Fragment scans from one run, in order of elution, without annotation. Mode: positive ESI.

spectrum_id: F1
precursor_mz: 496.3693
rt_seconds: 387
x: [104.1077, 127.0325, 161.1304, 184.0733, 185.0730, 227.2088, 236.1466, 237.1461, 259.1354, 270.0716, 277.1664, 280.1700, 289.1392, 313.2719, 349.2984, 355.0318, 395.1614, 399.0046, 407.2950, 411.2551, 444.8762, 494.2966]
i: [26, 8, 15, 100, 18, 10, 26, 9, 10, 8, 8, 9, 9, 16, 8, 11, 8, 9, 8, 9, 10, 14]

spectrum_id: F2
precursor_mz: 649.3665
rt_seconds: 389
x: [109.0290, 125.0573, 133.0975, 134.0061, 155.0108, 219.2074, 237.1404, 255.2035, 261.0393, 279.1286, 288.9163, 297.2590, 311.0652, 322.1319, 335.0602, 367.1856, 389.3061, 390.3042, 417.2227, 470.5643, 522.1811, 525.2706]
i: [34, 43, 36, 36, 49, 36, 39, 36, 42, 39, 36, 40, 36, 34, 36, 34, 100, 53, 34, 40, 46, 43]

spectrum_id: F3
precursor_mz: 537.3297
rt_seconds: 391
x: [104.1070, 145.0610, 149.0215, 159.1132, 185.0372, 203.1715, 229.1271, 233.0939, 239.2357, 241.1914, 258.0282, 270.3172, 285.2249, 287.2472, 289.1537, 292.1934, 317.1888, 343.2505, 447.6811, 453.4607, 492.2273, 503.6817]
i: [50, 48, 49, 100, 76, 54, 48, 60, 53, 53, 50, 51, 51, 48, 49, 50, 50, 48, 53, 49, 52, 52]

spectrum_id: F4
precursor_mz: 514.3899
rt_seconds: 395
x: [95.0808, 104.1039, 107.9757, 109.0975, 121.0961, 135.1235, 161.1295, 215.0077, 237.1561, 249.1067, 275.1326, 307.1492, 311.3143, 313.2628, 314.2112, 341.2475, 369.1891, 397.2337, 422.8272, 494.2475, 496.4092, 512.8265]
i: [60, 77, 74, 61, 59, 100, 79, 57, 59, 63, 70, 60, 61, 100, 63, 63, 64, 60, 61, 60, 73, 64]

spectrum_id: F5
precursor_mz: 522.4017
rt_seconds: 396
x: [104.1104, 109.1059, 144.1004, 146.0457, 159.0797, 177.1244, 184.0722, 200.1305, 218.1067, 236.1490, 236.1838, 237.1580, 242.2833, 243.2854, 252.9194, 256.0660, 295.2296, 361.2607, 378.4675, 417.2106, 418.2276, 483.3351]
i: [27, 32, 27, 28, 27, 27, 44, 27, 39, 100, 27, 52, 65, 28, 33, 27, 25, 32, 36, 27, 26, 28]

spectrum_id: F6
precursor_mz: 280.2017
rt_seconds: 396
x: [109.0643, 112.9881, 118.9203, 122.0552, 124.0356, 136.9320, 137.0857, 138.9751, 147.9666, 149.0223, 151.9712, 152.1032, 154.9433, 175.0695, 178.1221, 181.0718, 182.1393, 183.0726, 194.9776, 220.1249, 224.1269, 225.1275]
i: [13, 13, 14, 13, 16, 14, 15, 16, 13, 14, 15, 24, 14, 14, 14, 15, 16, 20, 13, 17, 100, 32]

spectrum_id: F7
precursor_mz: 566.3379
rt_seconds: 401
x: [101.0022, 104.1053, 180.9488, 189.1674, 235.0548, 236.9720, 243.1332, 333.2390, 351.1355, 378.6643, 461.2189, 461.3053, 468.7633, 480.2324, 509.2578, 537.2004, 548.4316, 563.3039, 563.3210, 563.3330, 563.3851, 564.3871]
i: [19, 100, 18, 18, 22, 18, 17, 19, 18, 20, 24, 19, 19, 25, 36, 24, 18, 33, 29, 19, 24, 25]

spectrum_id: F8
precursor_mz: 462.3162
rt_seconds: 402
x: [119.0130, 137.0922, 146.0066, 162.1261, 174.9503, 176.9902, 205.0334, 221.0375, 259.1638, 264.9828, 275.9412, 277.1559, 279.9530, 325.2741, 339.2937, 343.2717, 405.2461, 417.2397, 419.2514, 420.2690, 420.3698, 448.3539]
i: [24, 25, 30, 28, 24, 46, 24, 24, 30, 26, 26, 27, 27, 24, 44, 26, 26, 28, 100, 42, 29, 30]

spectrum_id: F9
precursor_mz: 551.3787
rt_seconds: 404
x: [90.9748, 98.9842, 104.1101, 176.9972, 184.0750, 194.9942, 213.1324, 246.0940, 269.0328, 278.2016, 309.1829, 321.1645, 331.2694, 332.1793, 338.2796, 346.2145, 356.6730, 365.1428, 403.2186, 409.1957, 548.3159, 548.3974]
i: [66, 62, 60, 63, 100, 56, 53, 60, 56, 56, 52, 57, 57, 66, 52, 66, 68, 56, 53, 57, 57, 90]

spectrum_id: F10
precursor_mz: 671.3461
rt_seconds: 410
x: [149.1327, 167.8163, 181.1245, 203.0487, 265.0062, 283.0155, 305.1003, 315.1526, 357.0513, 362.2639, 365.2818, 379.2249, 389.1533, 389.3021, 483.9673, 491.2457, 492.2412, 493.2123, 509.2907, 513.1129, 655.3298, 669.5143]
i: [22, 30, 27, 28, 52, 46, 21, 21, 21, 23, 29, 23, 23, 48, 24, 100, 27, 23, 25, 23, 25, 22]

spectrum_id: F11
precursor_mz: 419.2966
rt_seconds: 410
x: [111.0390, 130.0060, 133.0464, 136.9359, 142.0533, 156.0683, 176.0285, 203.0442, 208.1198, 220.0175, 235.1364, 238.9577, 260.1159, 270.1558, 278.9943, 279.0542, 306.1372, 308.2477, 321.1434, 388.1488, 403.3886, 417.2563]
i: [64, 71, 65, 79, 82, 64, 88, 67, 80, 71, 100, 71, 65, 80, 83, 65, 71, 67, 86, 73, 76, 82]

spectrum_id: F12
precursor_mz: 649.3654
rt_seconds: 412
x: [98.9778, 109.1033, 123.0859, 131.0793, 141.0942, 173.0220, 175.1424, 191.1849, 201.1659, 203.1678, 215.1119, 217.1995, 231.1704, 251.0730, 335.0671, 336.2567, 340.1036, 365.1944, 377.2701, 381.2780, 389.2962, 390.3047]
i: [17, 20, 17, 16, 20, 19, 17, 23, 21, 18, 15, 17, 15, 16, 22, 15, 15, 15, 17, 17, 100, 29]

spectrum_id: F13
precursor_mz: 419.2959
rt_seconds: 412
x: [133.0647, 135.0443, 142.0604, 146.9791, 156.0782, 156.9747, 172.1132, 180.0626, 191.0583, 199.1256, 234.1181, 251.1266, 257.0498, 258.2895, 292.1923, 306.1964, 309.2025, 321.1424, 333.1707, 354.1611, 396.1380, 417.2281]
i: [78, 65, 83, 77, 70, 98, 90, 68, 78, 87, 70, 70, 78, 83, 92, 70, 72, 100, 67, 67, 88, 67]

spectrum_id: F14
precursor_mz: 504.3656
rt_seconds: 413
x: [104.1048, 105.1115, 158.9937, 269.1396, 278.1342, 285.8952, 311.1342, 319.1618, 330.8228, 349.1451, 358.4105, 361.2157, 368.0568, 371.1639, 382.3012, 394.3538, 401.1575, 401.1974, 421.2148, 445.2675, 446.2700, 459.2475]
i: [22, 13, 15, 13, 13, 15, 12, 12, 12, 13, 14, 15, 14, 15, 16, 14, 20, 16, 16, 100, 16, 18]

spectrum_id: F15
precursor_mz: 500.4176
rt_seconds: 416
x: [95.0942, 97.1019, 115.0109, 133.0834, 144.0987, 153.0252, 162.1060, 187.0033, 193.1194, 209.1178, 236.1472, 279.1114, 283.2566, 284.7257, 318.1426, 319.2123, 339.2901, 382.1733, 391.1986, 459.2416, 470.2783, 482.3794]
i: [17, 17, 19, 14, 15, 14, 14, 15, 17, 17, 100, 15, 17, 23, 15, 14, 24, 14, 14, 16, 19, 17]

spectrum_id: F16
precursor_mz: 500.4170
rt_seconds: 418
x: [104.1020, 104.1223, 114.0545, 165.0819, 173.0237, 236.1487, 249.1095, 270.3215, 277.2325, 293.2281, 307.1892, 340.2953, 353.9822, 365.1610, 369.1808, 371.1568, 410.2987, 439.4017, 445.7789, 482.3807, 483.3939, 485.1953]
i: [11, 17, 13, 11, 13, 100, 11, 21, 12, 12, 15, 13, 11, 14, 11, 11, 15, 12, 14, 20, 12, 12]

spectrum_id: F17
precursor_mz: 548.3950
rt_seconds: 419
x: [104.1057, 125.0637, 184.0728, 194.9937, 236.0106, 236.1460, 238.1067, 251.0798, 270.3141, 276.1928, 291.1832, 291.2266, 341.2933, 342.3181, 412.2805, 419.1631, 461.2576, 485.3442, 487.2809, 509.1406, 517.1208, 530.3653]
i: [39, 30, 100, 26, 27, 60, 25, 29, 30, 25, 29, 57, 35, 26, 26, 28, 54, 29, 28, 26, 28, 31]

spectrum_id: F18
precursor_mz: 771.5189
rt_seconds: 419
x: [158.9562, 165.1560, 217.1342, 311.2574, 341.2688, 385.1673, 391.2812, 392.3004, 392.3230, 396.6896, 406.2608, 406.2888, 419.1888, 424.8915, 431.7975, 579.3433, 580.1004, 594.1829, 608.9153, 650.8602, 676.9938, 769.5279]
i: [87, 77, 85, 75, 85, 92, 77, 79, 100, 89, 96, 75, 72, 79, 81, 77, 81, 89, 72, 75, 91, 77]

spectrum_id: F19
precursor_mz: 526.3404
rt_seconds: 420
x: [116.1068, 137.1388, 174.0170, 181.0364, 184.0715, 192.0696, 236.1479, 237.1567, 252.1309, 254.9929, 258.1587, 270.3079, 291.2272, 333.2372, 341.3042, 342.3063, 343.3087, 350.1763, 354.3005, 426.2627, 463.2193, 523.3243]
i: [17, 16, 14, 15, 27, 15, 14, 15, 14, 14, 14, 29, 24, 15, 100, 25, 14, 14, 30, 22, 16, 18]

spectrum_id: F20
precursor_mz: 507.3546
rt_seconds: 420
x: [104.1100, 105.1075, 116.1084, 137.0922, 156.0735, 176.9877, 179.0627, 189.1596, 195.0019, 196.0623, 234.0728, 263.1296, 270.3274, 294.1352, 310.0750, 323.0854, 341.3091, 348.1790, 355.1212, 447.2463, 505.2719, 505.3162]
i: [100, 45, 43, 47, 39, 42, 45, 41, 46, 41, 47, 39, 43, 46, 44, 45, 41, 38, 41, 39, 47, 49]

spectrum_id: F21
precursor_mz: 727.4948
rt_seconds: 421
x: [107.0839, 142.9374, 226.9505, 270.3003, 276.8282, 349.2608, 352.2205, 365.1494, 376.2277, 382.2198, 401.2695, 403.2135, 419.1737, 439.1595, 460.4245, 464.2848, 476.8009, 491.9128, 550.3437, 582.7736, 611.3440, 645.2410]
i: [75, 63, 51, 60, 64, 60, 78, 58, 64, 60, 61, 66, 100, 52, 55, 66, 76, 57, 69, 70, 75, 67]

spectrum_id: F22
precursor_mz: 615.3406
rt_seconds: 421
x: [147.0789, 157.0972, 223.1109, 237.0789, 243.1516, 251.9794, 270.3060, 286.3096, 291.1289, 291.2353, 310.2294, 327.9081, 349.1814, 364.1992, 375.2439, 400.0504, 474.8038, 505.3034, 528.2418, 597.3124, 598.3057, 613.4028]
i: [23, 23, 24, 23, 25, 24, 22, 22, 25, 22, 26, 22, 23, 23, 37, 29, 25, 22, 31, 100, 31, 27]

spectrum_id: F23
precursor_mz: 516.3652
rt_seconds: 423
x: [104.1041, 126.9337, 139.0803, 146.9824, 205.0279, 235.1369, 264.1284, 265.2553, 271.3059, 275.1618, 300.8674, 335.1926, 347.1699, 352.1944, 352.3177, 354.3080, 365.1648, 395.1214, 452.3839, 457.2679, 459.2614, 513.2944]
i: [27, 16, 17, 20, 28, 20, 16, 17, 16, 21, 19, 16, 21, 23, 19, 19, 16, 20, 18, 100, 27, 18]

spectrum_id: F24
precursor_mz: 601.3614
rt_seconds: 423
x: [155.0682, 175.1296, 226.9296, 286.3198, 291.2303, 293.1395, 293.1704, 301.1266, 319.1053, 319.2405, 322.1632, 325.1790, 332.2328, 335.2144, 341.2999, 341.3394, 461.7110, 469.2818, 504.4807, 563.1459, 582.3895, 599.3223]
i: [28, 27, 24, 29, 53, 28, 25, 33, 31, 30, 26, 28, 49, 24, 100, 24, 25, 29, 25, 29, 26, 31]

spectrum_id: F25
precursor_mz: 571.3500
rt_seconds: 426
x: [104.1060, 144.0986, 164.1191, 176.9967, 189.1076, 247.2065, 270.3168, 271.3167, 272.3306, 287.7191, 291.2280, 293.1718, 295.1861, 301.1385, 302.1445, 319.1657, 373.1724, 392.8536, 457.3333, 466.2313, 514.1152, 548.8411]
i: [24, 23, 25, 23, 25, 41, 51, 26, 24, 26, 56, 33, 28, 100, 37, 24, 28, 24, 26, 25, 28, 25]

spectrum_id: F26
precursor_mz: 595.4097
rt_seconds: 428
x: [115.9820, 119.0834, 140.1458, 151.0693, 186.0791, 197.1314, 221.1473, 270.3163, 271.3147, 291.2357, 301.2543, 306.2112, 319.1667, 349.1867, 364.1007, 416.0437, 420.7745, 432.2384, 465.2592, 506.7724, 535.3335, 593.3779]
i: [47, 83, 45, 52, 50, 47, 47, 100, 50, 60, 53, 50, 77, 56, 65, 46, 50, 47, 49, 48, 44, 62]

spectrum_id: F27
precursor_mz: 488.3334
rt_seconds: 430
x: [87.8806, 120.9662, 126.1123, 136.9319, 145.9972, 148.0828, 176.9906, 177.9960, 192.9561, 258.2970, 289.2953, 290.8682, 365.1466, 365.3033, 383.1564, 401.1696, 419.7022, 427.2546, 445.2693, 446.2728, 447.2851, 448.3034]
i: [8, 18, 8, 8, 28, 8, 55, 12, 10, 8, 8, 9, 9, 16, 11, 8, 11, 15, 100, 43, 21, 10]

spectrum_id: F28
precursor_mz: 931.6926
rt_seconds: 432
x: [142.0231, 294.3141, 302.2022, 313.3300, 423.2757, 448.3125, 466.0977, 466.3295, 467.3341, 468.3394, 469.3389, 471.3591, 488.2999, 504.3433, 522.3767, 533.3837, 553.8621, 562.3729, 591.4221, 641.3204, 751.4882, 790.0888]
i: [10, 15, 10, 13, 18, 13, 14, 100, 47, 68, 23, 10, 10, 12, 12, 10, 11, 12, 11, 10, 11, 11]

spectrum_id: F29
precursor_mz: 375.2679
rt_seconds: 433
x: [109.0455, 119.0876, 157.0227, 179.0711, 185.0869, 243.0868, 247.1878, 249.1131, 251.9009, 261.0744, 263.1270, 265.1747, 275.1259, 277.1716, 278.8724, 281.1305, 290.1725, 309.1721, 313.1923, 315.1785, 328.1538, 373.2213]
i: [90, 96, 84, 90, 88, 88, 73, 73, 100, 71, 71, 96, 78, 86, 90, 96, 76, 90, 100, 84, 84, 76]

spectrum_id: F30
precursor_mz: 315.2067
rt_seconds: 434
x: [121.0608, 124.0796, 136.9299, 146.9535, 153.0228, 154.9361, 154.9542, 156.0189, 172.0797, 172.9476, 174.9795, 184.1078, 192.9563, 195.0604, 198.1554, 210.9655, 211.9654, 216.1412, 218.1209, 235.1156, 260.9197, 275.1024]
i: [22, 22, 100, 24, 21, 39, 22, 31, 23, 24, 22, 24, 22, 22, 23, 30, 23, 28, 21, 23, 29, 28]

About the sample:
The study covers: Acropora, Porites
MS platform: maXis
Study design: Coral holobionts on remote reef islands were sampled along transects across the interface with competing algae or other corals. Samples A to E run from coral, through the interaction zone, into the competitor. The study tests how self versus non-self interactions change the coral metabolome.
Preparation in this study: Tissue discs extracted in 70% methanol/30% water; Bruker maXis qTOF, water-acetonitrile gradient with 0.1% formic acid, 0.5 ml/min, positive mode data-dependent MS/MS.
Transect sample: B
Material: coral or algae tissue disc
Method: maXis qTOF positive mode
Extract: 70% methanol
Setting: Starbuck island
Data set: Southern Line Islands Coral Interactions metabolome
